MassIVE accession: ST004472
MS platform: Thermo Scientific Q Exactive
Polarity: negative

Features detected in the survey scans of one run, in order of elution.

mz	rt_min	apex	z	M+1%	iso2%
197.958	1.06	1.5e5	-	-	-
258.975	1.06	1.4e5	-	-	-
229.009	1.06	1.0e5	-	-	-
276.978	1.06	6.5e4	-	-	-
199.954	1.06	6.1e4	-	-	-
301.931	1.06	6.0e4	-	-	-
242.961	1.06	5.3e4	-	-	-
302.928	1.07	1.2e5	1	17	10
241.001	1.08	9.6e4	-	-	-
344.974	1.08	6.9e4	-	-	-
275.935	1.16	5.5e4	-	-	-
379.909	1.16	4.6e4	-	-	-
114.897	1.19	9.3e4	-	-	-
203.869	1.21	2.1e5	-	-	-
114.975	1.23	8.7e4	-	-	-
205.867	1.24	1.9e5	-	-	-
380.905	1.24	9.8e4	-	-	-
330.919	1.24	8.4e4	-	-	-
207.865	1.25	4.1e4	-	-	-
148.906	1.28	1.7e5	-	-	-
114.976	1.28	9.0e4	-	-	-
114.897	1.28	8.0e4	-	-	-
116.975	1.28	4.1e4	-	-	-
210.931	1.29	2.8e5	-	-	-
300.968	1.29	2.1e5	-	-	-
336.898	1.29	2.1e5	1	20	11
78.919	1.29	1.2e5	-	-	-
329.152	1.29	1.1e5	1	19	-
312.908	1.29	1.1e5	1	19	-
137.986	1.29	9.8e4	-	-	-
209.934	1.29	7.6e4	-	-	-
187.107	1.29	6.8e4	-	-	-
299.971	1.29	4.9e4	-	-	-
335.902	1.29	4.9e4	-	-	-
440.871	1.29	4.9e4	1	35	-
115.933	1.29	4.7e4	-	-	-
116.894	1.29	4.2e4	-	-	-
276.931	1.30	2.9e5	-	-	-
258.921	1.30	2.1e5	-	-	-
147.946	1.30	1.6e5	-	-	-
356.171	1.30	1.3e5	-	-	-
80.917	1.30	1.3e5	-	-	-
222.990	1.30	1.1e5	-	-	-
149.944	1.30	7.2e4	-	-	-
339.927	1.30	6.1e4	-	-	-
105.046	1.30	5.3e4	-	-	-
95.952	1.30	4.8e4	-	-	-
257.924	1.30	4.6e4	-	-	-
173.957	1.30	4.4e4	-	-	-
277.931	1.30	4.2e4	-	-	-
404.941	1.30	4.1e4	-	-	-
239.059	1.31	6.3e4	-	-	-
146.966	1.31	6.2e4	-	-	-
206.942	1.31	5.8e4	-	-	-
143.071	1.32	1.8e5	-	-	-
101.024	1.32	1.7e5	-	-	-
167.065	1.32	9.9e4	-	-	-
92.034	1.32	7.6e4	-	-	-
127.040	1.32	5.8e4	-	-	-
129.055	1.33	3.7e5	-	-	-
135.045	1.33	1.5e5	-	-	-
171.102	1.33	1.4e5	-	-	-
169.087	1.33	1.3e5	-	-	-
105.038	1.33	1.1e5	-	-	-
151.040	1.33	1.0e5	-	-	-
164.071	1.33	1.0e5	-	-	-
136.040	1.33	9.8e4	-	-	-
74.024	1.33	8.5e4	-	-	-
137.035	1.33	8.1e4	-	-	-
125.097	1.33	7.0e4	-	-	-
125.035	1.33	6.1e4	-	-	-
88.040	1.33	4.7e4	-	-	-
110.024	1.33	4.4e4	-	-	-
109.040	1.34	1.0e5	-	-	-
131.071	1.34	8.2e4	-	-	-
119.035	1.34	7.6e4	-	-	-
128.035	1.34	6.6e4	-	-	-
112.040	1.34	6.2e4	-	-	-
93.034	1.34	6.0e4	-	-	-
123.056	1.34	5.8e4	-	-	-
171.020	1.34	5.1e4	-	-	-
126.056	1.34	5.0e4	-	-	-
111.020	1.35	3.9e5	1	6	14
143.107	1.35	1.9e5	1	9	-
157.087	1.35	1.6e5	1	9	-
110.036	1.35	7.7e4	-	-	-
114.019	1.35	7.6e4	-	-	-
94.030	1.35	7.6e4	-	-	-
100.004	1.35	6.7e4	-	-	-
72.009	1.35	4.7e4	-	-	-
98.025	1.36	1.5e5	-	-	-
150.001	1.36	8.1e4	-	-	-
185.118	1.36	6.2e4	-	-	-
142.051	1.36	4.9e4	-	-	-
227.086	1.36	4.6e4	-	-	-
153.067	1.36	4.5e4	-	-	-
183.102	1.36	4.4e4	-	-	-
269.212	1.37	4.6e4	-	-	-
102.056	1.38	1.1e5	-	-	-
156.990	1.38	7.6e4	-	-	-
120.987	1.38	5.9e4	-	-	-
72.993	1.38	4.9e4	-	-	-
147.020	1.38	4.5e4	-	-	-
113.035	1.38	4.3e4	-	-	-
161.035	1.38	4.1e4	-	-	-
134.025	1.38	4.0e4	-	-	-
119.035	1.40	7.8e4	-	-	-
77.015	1.40	5.9e4	-	-	-
150.056	1.40	4.7e4	-	-	-
165.040	1.40	4.2e4	-	-	-
88.004	1.41	4.5e4	-	-	-
99.020	1.41	4.1e4	-	-	-
114.897	1.44	6.5e4	-	-	-
120.987	1.44	4.3e4	-	-	-
121.072	1.45	4.3e4	-	-	-
286.912	1.51	8.1e4	-	-	-
119.035	1.51	5.3e4	-	-	-
252.884	1.52	4.8e4	-	-	-
173.957	1.58	4.8e4	-	-	-
114.975	1.59	6.5e4	-	-	-
254.882	1.66	4.6e4	-	-	-
114.975	1.71	6.5e4	-	-	-
173.957	1.73	4.9e4	-	-	-
119.035	1.74	4.7e4	-	-	-
114.976	1.77	6.4e4	-	-	-
114.897	1.81	6.3e4	-	-	-
119.035	1.82	4.2e4	-	-	-
173.957	1.84	5.1e4	-	-	-
114.897	1.87	4.6e4	-	-	-
173.957	1.91	5.0e4	-	-	-
114.975	1.95	5.8e4	-	-	-
298.943	1.97	2.7e5	1	5	-
98.949	1.97	8.2e4	-	-	-
489.277	1.99	1.4e5	1	29	-
473.282	2.04	7.6e4	-	-	-
200.986	2.04	5.5e4	-	-	-
265.148	2.05	2.0e5	1	12	-
218.979	2.05	7.9e4	-	-	-
339.199	2.07	1.4e5	1	19	-
547.282	2.07	5.5e4	1	29	-
328.065	2.07	5.0e4	1	20	-
325.184	2.08	3.5e5	1	18	-
250.144	2.08	1.6e5	1	12	-
187.007	2.08	6.2e4	-	-	-
311.168	2.09	3.8e5	1	16	4
297.153	2.09	1.5e5	1	15	-
172.991	2.09	9.6e4	-	-	-
158.987	2.09	5.6e4	-	-	-
489.101	2.09	4.1e4	-	-	-
114.897	2.10	4.8e4	-	-	-
114.976	2.10	4.3e4	-	-	-
283.110	2.12	9.2e4	1	13	-
156.012	2.15	8.6e4	-	-	-
126.950	2.16	4.1e4	-	-	-
213.963	2.17	4.1e4	-	-	-
300.870	2.18	6.6e4	-	-	-
243.992	2.19	9.5e4	-	-	-
126.859	2.19	4.4e4	-	-	-
179.038	2.20	3.2e5	-	-	-
188.905	2.24	7.5e4	-	-	-
126.950	2.24	4.2e4	-	-	-
114.976	2.24	4.2e4	-	-	-
239.129	2.28	5.9e4	-	-	-
126.953	2.30	8.5e4	-	-	-
248.080	2.30	4.5e4	-	-	-
118.918	2.31	8.0e4	-	-	-
272.883	2.31	5.8e4	-	-	-
278.000	2.32	9.4e4	-	-	-
236.953	2.33	6.9e4	1	15	-
313.931	2.33	6.4e4	1	21	-
181.017	2.33	4.2e4	-	-	-
137.024	2.35	6.7e4	-	-	-
194.905	2.38	2.1e5	-	-	-
82.954	2.38	1.1e5	-	-	-
246.007	2.39	2.0e5	-	-	-
339.326	2.39	6.0e4	-	-	-
327.233	2.39	5.9e4	1	24	-
311.295	2.41	4.1e5	1	19	-
91.022	2.42	9.9e4	-	-	-
303.232	2.43	1.1e5	1	25	-
167.037	2.43	6.5e4	-	-	-
379.252	2.44	2.3e5	1	15	-
343.285	2.44	2.0e5	1	32	-
567.535	2.44	9.7e4	1	29	-
297.279	2.44	5.1e4	-	-	-
200.986	2.44	5.0e4	-	-	-
371.077	2.45	6.2e4	-	-	-
269.248	2.46	3.7e5	1	18	-
118.004	2.46	5.4e4	-	-	-
279.233	2.47	3.6e5	1	19	-
539.503	2.47	2.0e5	1	40	-
339.927	2.47	8.7e4	-	-	-
134.894	2.47	8.3e4	-	-	-
256.368	2.47	6.7e4	-	-	-
138.056	2.47	5.8e4	-	-	-
915.596	2.47	5.4e4	1	51	-
141.067	2.47	5.0e4	-	-	-
121.004	2.47	4.6e4	-	-	-
138.953	2.47	4.5e4	-	-	-
315.253	2.48	4.5e5	1	20	8
447.134	2.48	3.8e5	1	21	-
351.220	2.48	3.3e5	1	17	-
182.045	2.48	2.6e5	-	-	-
511.472	2.48	2.1e5	1	35	-
894.204	2.48	8.6e4	1	63	62
253.217	2.48	8.5e4	-	-	-
969.223	2.48	6.2e4	1	62	41
968.222	2.48	6.0e4	-	-	-
393.241	2.48	5.6e4	-	-	-
177.996	2.48	5.4e4	-	-	-
301.238	2.48	4.9e4	-	-	-
221.986	2.48	4.5e4	-	-	-
258.239	2.48	4.4e4	-	-	-
773.587	2.49	1.1e5	1	53	-
821.186	2.49	5.9e4	-	-	-
190.051	2.49	4.5e4	-	-	-
241.217	2.50	3.5e5	1	19	-
209.129	2.50	6.6e4	-	-	-
309.170	2.50	5.2e4	-	-	-
532.471	2.50	4.8e4	-	-	-
156.005	2.50	4.5e4	-	-	-
891.529	2.50	4.1e4	-	-	-
254.030	2.51	6.5e4	-	-	-
155.082	2.51	5.1e4	-	-	-
163.040	2.51	4.5e4	-	-	-
301.217	2.51	1.0e5	-	-	-
501.430	2.51	7.0e4	1	39	-
822.183	2.51	4.4e4	-	-	-
120.020	2.51	4.3e4	-	-	-
299.201	2.52	3.4e5	1	23	-
621.473	2.52	1.0e5	1	40	-
820.185	2.52	8.0e4	-	-	-
533.420	2.52	5.7e4	-	-	-
191.107	2.52	5.6e4	-	-	-
277.181	2.52	5.3e4	-	-	-
217.835	2.52	4.8e4	-	-	-
224.803	2.52	4.5e4	-	-	-
599.488	2.53	4.0e5	1	35	9
473.399	2.53	3.8e5	1	35	-
697.291	2.53	1.8e5	-	-	-
251.013	2.53	1.6e5	-	-	-
149.024	2.53	1.1e5	-	-	-
698.284	2.53	9.0e4	1	52	-
672.148	2.53	8.8e4	1	52	29
746.167	2.53	8.6e4	1	63	-
431.139	2.53	8.5e4	-	-	-
669.530	2.53	5.9e4	1	56	-
283.113	2.53	5.4e4	-	-	-
711.288	2.53	4.8e4	-	-	-
357.937	2.53	4.2e4	-	-	-
822.164	2.53	4.1e4	-	-	-
655.551	2.54	2.8e5	1	40	-
236.105	2.54	2.0e5	1	18	-
213.186	2.54	1.5e5	-	-	-
221.154	2.54	1.4e5	-	-	-
598.129	2.54	7.3e4	1	45	-
729.587	2.54	7.0e4	1	50	-
571.457	2.54	6.8e4	1	40	-
220.147	2.54	5.2e4	-	-	-
161.108	2.54	4.1e4	-	-	-
233.154	2.55	4.0e5	1	13	-
297.243	2.55	3.5e5	1	19	-
445.084	2.55	1.8e5	1	33	-
255.361	2.55	1.1e5	-	-	-
585.328	2.55	7.4e4	1	44	-
683.582	2.55	4.8e4	-	-	-
145.040	2.55	4.7e4	-	-	-
356.171	2.56	2.7e5	1	19	-
701.556	2.56	1.3e5	1	46	-
674.128	2.56	7.0e4	1	60	-
748.146	2.56	5.4e4	1	66	45
671.546	2.56	5.0e4	-	-	-
537.147	2.56	4.3e4	-	-	-
431.086	2.57	3.0e5	1	23	15
595.541	2.57	9.2e4	1	40	-
253.123	2.57	7.3e4	-	-	-
443.247	2.58	2.7e5	1	23	10
207.166	2.58	8.4e4	-	-	-
505.175	2.58	5.9e4	-	-	-
250.144	2.59	2.4e5	1	16	-
390.239	2.59	6.3e4	-	-	-
106.041	2.59	6.1e4	-	-	-
269.212	2.60	2.5e5	1	23	-
85.999	2.60	8.4e4	-	-	-
188.951	2.61	5.7e4	-	-	-
95.010	2.61	4.9e4	-	-	-
283.079	2.62	2.0e5	-	-	-
291.196	2.62	1.6e5	-	-	-
501.415	2.62	1.6e5	1	35	-
357.068	2.62	1.4e5	1	20	-
537.201	2.62	8.8e4	-	-	-
600.108	2.62	7.1e4	1	44	-
676.107	2.62	5.9e4	-	-	-
120.045	2.62	5.0e4	-	-	-
396.348	2.63	2.2e5	1	26	-
401.087	2.63	1.2e5	-	-	-
450.092	2.63	7.7e4	-	-	-
524.111	2.63	5.9e4	-	-	-
305.023	2.63	5.8e4	-	-	-
510.058	2.63	5.7e4	-	-	-
301.119	2.63	5.2e4	-	-	-
74.990	2.64	4.4e5	-	-	-
473.383	2.64	2.9e5	1	38	-
185.154	2.64	1.6e5	-	-	-
247.170	2.64	8.8e4	-	-	-
376.073	2.64	7.8e4	-	-	-
225.033	2.64	7.2e4	-	-	-
436.040	2.64	6.9e4	-	-	-
242.176	2.64	6.9e4	-	-	-
171.831	2.64	4.7e4	-	-	-
225.062	2.65	4.1e5	1	12	-
387.097	2.65	3.7e5	1	27	-
225.007	2.65	3.0e5	-	-	-
210.931	2.65	2.1e5	-	-	-
150.009	2.65	2.1e5	-	-	-
521.081	2.65	1.7e5	1	46	-
92.021	2.65	1.6e5	-	-	-
357.014	2.65	1.3e5	-	-	-
431.032	2.65	1.3e5	-	-	-
299.259	2.65	1.3e5	-	-	-
167.836	2.65	1.1e5	-	-	-
507.084	2.65	1.0e5	-	-	-
75.962	2.65	9.7e4	-	-	-
91.957	2.65	9.5e4	-	-	-
235.181	2.65	7.8e4	-	-	-
349.055	2.65	7.6e4	-	-	-
224.165	2.65	6.7e4	-	-	-
226.007	2.65	6.6e4	-	-	-
508.085	2.65	6.4e4	-	-	-
523.061	2.65	6.3e4	-	-	-
284.083	2.65	6.2e4	-	-	-
200.119	2.65	6.0e4	-	-	-
505.051	2.65	5.8e4	-	-	-
196.025	2.65	5.7e4	-	-	-
373.275	2.65	5.5e4	-	-	-
339.326	2.65	5.2e4	-	-	-
227.004	2.65	5.2e4	-	-	-
377.039	2.65	5.0e4	-	-	-
194.855	2.65	4.9e4	-	-	-
197.093	2.65	4.8e4	-	-	-
444.250	2.65	4.7e4	-	-	-
295.122	2.65	4.1e4	-	-	-
179.035	2.66	3.9e5	1	14	-
241.038	2.66	3.3e5	-	-	-
281.106	2.66	3.1e5	-	-	-
93.001	2.66	2.5e5	-	-	-
498.273	2.66	2.3e5	-	-	-
110.958	2.66	2.1e5	-	-	-
211.134	2.66	1.7e5	-	-	-
463.095	2.66	1.5e5	-	-	-
167.020	2.66	1.4e5	-	-	-
169.833	2.66	1.3e5	-	-	-
221.104	2.66	1.2e5	-	-	-
471.254	2.66	1.1e5	-	-	-
449.042	2.66	1.1e5	-	-	-
613.540	2.66	1.1e5	-	-	-
300.029	2.66	1.0e5	-	-	-
237.044	2.66	9.6e4	-	-	-
416.022	2.66	8.2e4	-	-	-
352.212	2.66	8.0e4	-	-	-
142.051	2.66	8.0e4	-	-	-
493.032	2.66	7.9e4	-	-	-
467.243	2.66	6.9e4	-	-	-
94.951	2.66	5.8e4	-	-	-
155.027	2.66	5.6e4	-	-	-
369.051	2.66	4.6e4	-	-	-
539.251	2.67	2.9e5	-	-	-
431.336	2.67	2.2e5	1	33	-
317.072	2.67	2.1e5	-	-	-
115.076	2.67	1.9e5	-	-	-
404.301	2.67	1.8e5	-	-	-
99.006	2.67	1.1e5	-	-	-
250.019	2.67	8.4e4	-	-	-
448.327	2.67	8.4e4	-	-	-
524.269	2.67	7.9e4	-	-	-
529.446	2.67	7.8e4	-	-	-
436.244	2.67	7.5e4	-	-	-
122.975	2.67	7.2e4	-	-	-
538.254	2.67	7.2e4	-	-	-
302.165	2.67	5.4e4	-	-	-
521.170	2.68	4.0e5	-	-	-
389.076	2.68	3.4e5	1	30	-
457.225	2.68	1.6e5	-	-	-
524.144	2.68	1.6e5	-	-	-
389.094	2.68	1.4e5	-	-	-
553.144	2.68	1.4e5	-	-	-
267.054	2.68	1.1e5	-	-	-
402.294	2.68	8.7e4	-	-	-
641.572	2.68	4.4e4	-	-	-
171.139	2.69	4.5e5	-	-	-
283.415	2.69	3.8e5	1	16	-
300.025	2.69	3.1e5	-	-	-
421.308	2.69	2.8e5	-	-	-
257.239	2.69	2.3e5	-	-	-
243.060	2.69	1.7e5	-	-	-
74.989	2.69	5.3e4	-	-	-
130.944	2.70	2.2e5	-	-	-
77.453	2.70	1.0e5	-	-	-
119.947	2.70	4.7e4	-	-	-
271.227	2.71	1.5e5	-	-	-
